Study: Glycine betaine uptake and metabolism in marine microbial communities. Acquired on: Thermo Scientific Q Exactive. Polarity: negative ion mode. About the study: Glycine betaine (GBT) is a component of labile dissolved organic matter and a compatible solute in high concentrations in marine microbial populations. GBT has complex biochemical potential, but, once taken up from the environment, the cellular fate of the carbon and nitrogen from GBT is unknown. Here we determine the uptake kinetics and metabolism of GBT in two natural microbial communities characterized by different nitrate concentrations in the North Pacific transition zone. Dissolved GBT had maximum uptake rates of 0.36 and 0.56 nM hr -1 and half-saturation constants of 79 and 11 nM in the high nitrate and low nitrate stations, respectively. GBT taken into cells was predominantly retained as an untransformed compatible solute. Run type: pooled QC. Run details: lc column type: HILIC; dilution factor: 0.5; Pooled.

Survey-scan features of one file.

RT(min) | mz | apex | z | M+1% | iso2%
12.12 | 125.0348 | 1.3e5 | - | - | -
12.12 | 210.0593 | 1.3e5 | - | - | -
12.12 | 190.9185 | 1.1e5 | - | - | -
12.13 | 112.9982 | 1.5e5 | - | - | -
12.13 | 348.8703 | 9.4e4 | - | - | -
12.15 | 80.9157 | 1.2e5 | - | - | -
12.17 | 61.0268 | 3.7e5 | - | - | -
12.17 | 61.0368 | 1.3e5 | - | - | -
12.18 | 226.0184 | 2.3e5 | - | - | -
12.18 | 129.0911 | 1.3e5 | - | - | -
12.20 | 84.0080 | 1.8e5 | - | - | -
12.21 | 168.0272 | 3.6e5 | - | - | -
12.21 | 161.0450 | 1.4e5 | - | - | -
12.23 | 61.0060 | 3.3e5 | - | - | -
12.23 | 60.9800 | 3.2e5 | - | - | -
12.23 | 128.0344 | 2.7e5 | - | - | -
12.23 | 186.0254 | 2.3e5 | - | - | -
12.23 | 125.8992 | 2.0e5 | - | - | -
12.23 | 162.0666 | 1.8e5 | - | - | -
12.23 | 241.9963 | 1.0e5 | - | - | -
12.24 | 102.0550 | 2.7e5 | - | - | -
12.24 | 319.0508 | 1.1e5 | - | - | -
12.26 | 135.9442 | 5.0e5 | - | - | -
12.29 | 202.0032 | 2.0e5 | - | - | -
12.29 | 188.9390 | 1.4e5 | - | - | -
12.32 | 91.0291 | 6.2e5 | - | - | -
12.32 | 110.0349 | 1.6e5 | - | - | -
12.32 | 222.9299 | 1.1e5 | - | - | -
12.35 | 133.0511 | 2.3e5 | - | - | -
12.35 | 116.9334 | 1.4e5 | - | - | -
12.37 | 346.8773 | 1.8e5 | - | - | -
12.37 | 214.0485 | 1.6e5 | - | - | -
12.38 | 75.9935 | 1.8e5 | - | - | -
12.40 | 228.0182 | 2.1e5 | - | - | -
12.40 | 281.9072 | 1.0e5 | - | - | -
12.40 | 322.8627 | 7.5e4 | - | - | -
12.42 | 114.9353 | 2.5e5 | - | - | -
12.42 | 132.0293 | 2.0e5 | - | - | -
12.42 | 129.0912 | 1.2e5 | - | - | -
12.43 | 76.9902 | 2.0e5 | - | - | -
12.43 | 60.9784 | 1.4e5 | - | - | -
12.43 | 348.8701 | 1.0e5 | - | - | -
12.45 | 215.0740 | 2.1e5 | - | - | -
12.45 | 289.8976 | 1.5e5 | - | - | -
12.45 | 184.9373 | 1.3e5 | - | - | -
12.46 | 312.9024 | 1.4e5 | - | - | -
12.46 | 182.9552 | 9.5e4 | - | - | -
12.48 | 412.8498 | 1.1e5 | - | - | -
12.50 | 135.9442 | 4.9e5 | - | - | -
12.50 | 286.8889 | 1.7e5 | - | - | -
12.51 | 60.9673 | 4.9e5 | - | - | -
12.51 | 314.8819 | 1.5e5 | - | - | -
12.51 | 190.9183 | 1.1e5 | - | - | -
12.51 | 141.0005 | 9.2e4 | - | - | -
12.53 | 60.9665 | 4.3e5 | - | - | -
12.53 | 61.0271 | 3.7e5 | - | - | -
12.53 | 297.8861 | 2.0e5 | - | - | -
12.53 | 206.9523 | 1.6e5 | - | - | -
12.53 | 80.9157 | 9.4e4 | - | - | -
12.55 | 171.0155 | 3.1e5 | - | - | -
12.55 | 101.0234 | 1.7e5 | - | - | -
12.55 | 293.1763 | 1.1e5 | - | - | -
12.56 | 73.0284 | 3.5e5 | - | - | -
12.56 | 228.9320 | 1.8e5 | - | - | -
12.58 | 105.0447 | 5.3e5 | - | - | -
12.58 | 226.0545 | 2.4e5 | - | - | -
12.58 | 253.9028 | 1.6e5 | - | - | -
12.58 | 92.0495 | 1.0e5 | - | - | -
12.59 | 118.0401 | 5.0e5 | - | - | -
12.59 | 147.0291 | 3.2e5 | - | - | -
12.59 | 60.9790 | 2.3e5 | - | - | -
12.59 | 339.8714 | 1.0e5 | - | - | -
12.61 | 145.0133 | 1.4e5 | - | - | -
12.62 | 228.0144 | 2.1e5 | - | - | -
12.62 | 160.0509 | 1.5e5 | - | - | -
12.62 | 146.0352 | 1.5e5 | - | - | -
12.62 | 210.0785 | 1.3e5 | - | - | -
12.62 | 129.0913 | 1.2e5 | - | - | -
12.64 | 61.0267 | 2.8e5 | - | - | -
12.65 | 100.0394 | 1.1e5 | - | - | -
12.65 | 88.0029 | 8.9e4 | - | - | -
12.67 | 122.0350 | 3.9e5 | - | - | -
12.67 | 161.0460 | 2.2e5 | - | - | -
12.67 | 96.0556 | 1.4e5 | - | - | -
12.70 | 68.0131 | 5.2e5 | - | - | -
12.70 | 95.0240 | 3.0e5 | - | - | -
12.70 | 82.0399 | 2.7e5 | - | - | -
12.70 | 121.0398 | 2.5e5 | - | - | -
12.70 | 352.1467 | 2.4e5 | - | - | -
12.70 | 189.0778 | 2.4e5 | - | - | -
12.70 | 96.0080 | 2.3e5 | - | - | -
12.70 | 108.0193 | 2.2e5 | - | - | -
12.70 | 125.0347 | 1.9e5 | - | - | -
12.70 | 114.0186 | 1.6e5 | - | - | -
12.70 | 173.0462 | 1.4e5 | - | - | -
12.70 | 72.9920 | 9.1e4 | - | - | -
12.72 | 171.0059 | 1.4e5 | - | - | -
12.72 | 138.0188 | 1.2e5 | - | - | -
12.72 | 375.1192 | 1.0e5 | - | - | -
12.74 | 148.0509 | 5.6e5 | - | - | -
